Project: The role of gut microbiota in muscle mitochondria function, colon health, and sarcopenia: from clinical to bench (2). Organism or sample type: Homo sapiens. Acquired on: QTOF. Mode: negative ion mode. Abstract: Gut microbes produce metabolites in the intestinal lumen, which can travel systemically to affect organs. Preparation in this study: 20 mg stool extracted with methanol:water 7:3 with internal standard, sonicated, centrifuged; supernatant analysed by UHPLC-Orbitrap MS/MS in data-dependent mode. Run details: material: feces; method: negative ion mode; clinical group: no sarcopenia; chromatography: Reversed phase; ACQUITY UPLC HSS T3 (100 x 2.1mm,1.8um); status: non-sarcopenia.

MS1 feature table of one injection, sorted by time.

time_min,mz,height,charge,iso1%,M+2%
0.21,103.977,3.4e2,-,-,-
0.34,327.920,2.6e2,-,-,-
0.44,327.920,2.5e2,-,-,-
0.48,605.884,3.2e2,-,-,-
0.51,628.871,3.5e2,-,-,-
0.51,103.977,3.2e2,-,-,-
0.53,155.977,2.6e2,-,-,-
0.54,327.920,3.0e2,-,-,-
0.61,379.919,2.8e2,-,-,-
0.68,230.076,1.1e3,-,-,-
0.68,318.051,7.0e2,-,-,-
0.69,194.989,8.7e2,-,-,-
0.69,287.110,6.2e2,-,-,-
0.69,369.112,4.4e2,-,-,-
0.69,309.104,4.1e2,-,-,-
0.69,250.980,3.4e2,-,-,-
0.69,162.940,3.3e2,-,-,-
0.70,567.005,6.7e2,-,-,-
0.70,545.011,6.5e2,-,-,-
0.70,469.027,4.5e2,-,-,-
0.71,582.978,1.3e3,-,-,-
0.71,159.966,1.1e3,-,-,-
0.71,614.926,1.0e3,-,-,-
0.71,243.075,9.1e2,-,-,-
0.71,680.954,8.8e2,-,-,-
0.71,560.985,8.2e2,-,-,-
0.71,664.980,5.0e2,-,-,-
0.71,642.986,4.6e2,-,-,-
0.71,407.080,4.3e2,-,-,-
0.71,325.077,4.3e2,-,-,-
0.71,658.961,3.8e2,-,-,-
0.71,246.048,3.6e2,-,-,-
0.71,481.956,2.9e2,-,-,-
0.71,352.945,1.1e3,-,-,-
0.71,532.923,9.9e2,-,-,-
0.71,158.989,9.2e2,-,-,-
0.71,298.923,8.1e2,-,-,-
0.71,436.946,5.2e2,-,-,-
0.71,450.921,4.6e2,-,-,-
0.71,338.969,4.1e2,-,-,-
0.71,674.937,3.3e2,-,-,-
0.71,562.984,2.6e2,-,-,-
0.72,494.957,9.3e2,-,-,-
0.72,216.919,8.8e2,-,-,-
0.72,314.896,7.7e2,-,-,-
0.72,576.959,6.8e2,-,-,-
0.72,396.898,4.9e2,-,-,-
0.72,398.978,4.3e2,-,-,-
0.72,496.956,3.8e2,-,-,-
0.73,156.028,4.5e2,-,-,-
0.74,317.146,1.2e3,-,-,-
0.74,178.977,1.1e3,-,-,-
0.74,312.055,6.2e2,-,-,-
0.74,154.013,5.4e2,-,-,-
0.74,214.019,5.2e2,-,-,-
0.75,230.051,1.1e3,-,-,-
0.75,241.961,9.8e2,-,-,-
0.75,377.084,8.1e2,-,-,-
0.75,203.059,5.7e2,-,-,-
0.75,343.088,4.9e2,-,-,-
0.75,239.077,3.9e2,-,-,-
0.75,192.988,3.5e2,-,-,-
0.75,81.954,3.5e2,-,-,-
0.75,74.025,3.1e2,-,-,-
0.76,167.013,1.3e3,-,-,-
0.76,94.981,1.0e3,-,-,-
0.76,132.947,9.2e2,-,-,-
0.76,228.038,8.7e2,-,-,-
0.76,206.009,7.3e2,-,-,-
0.76,148.061,6.8e2,-,-,-
0.76,194.043,6.6e2,-,-,-
0.76,154.027,6.1e2,-,-,-
0.76,217.031,5.3e2,-,-,-
0.76,243.018,4.8e2,-,-,-
0.76,205.041,4.3e2,-,-,-
0.76,178.072,4.1e2,-,-,-
0.76,154.062,8.9e2,-,-,-
0.76,250.030,7.6e2,-,-,-
0.76,329.107,6.3e2,-,-,-
0.76,227.065,5.9e2,-,-,-
0.76,210.017,4.3e2,-,-,-
0.76,211.082,3.6e2,-,-,-
0.76,206.995,3.0e2,-,-,-
0.76,89.044,3.0e2,-,-,-
0.77,238.993,1.1e3,-,-,-
0.77,281.978,8.9e2,-,-,-
0.77,186.017,8.3e2,-,-,-
0.77,218.040,7.6e2,-,-,-
0.77,221.011,6.9e2,-,-,-
0.77,256.090,6.6e2,-,-,-
0.77,363.981,5.1e2,-,-,-
0.77,126.003,4.2e2,-,-,-
0.77,348.007,3.9e2,-,-,-
0.77,221.984,3.7e2,-,-,-
0.78,173.104,1.2e3,-,-,-
0.78,105.020,6.6e2,-,-,-
0.78,255.107,5.2e2,-,-,-
0.79,181.072,9.4e2,-,-,-
0.79,326.049,9.0e2,-,-,-
0.79,263.097,8.3e2,-,-,-
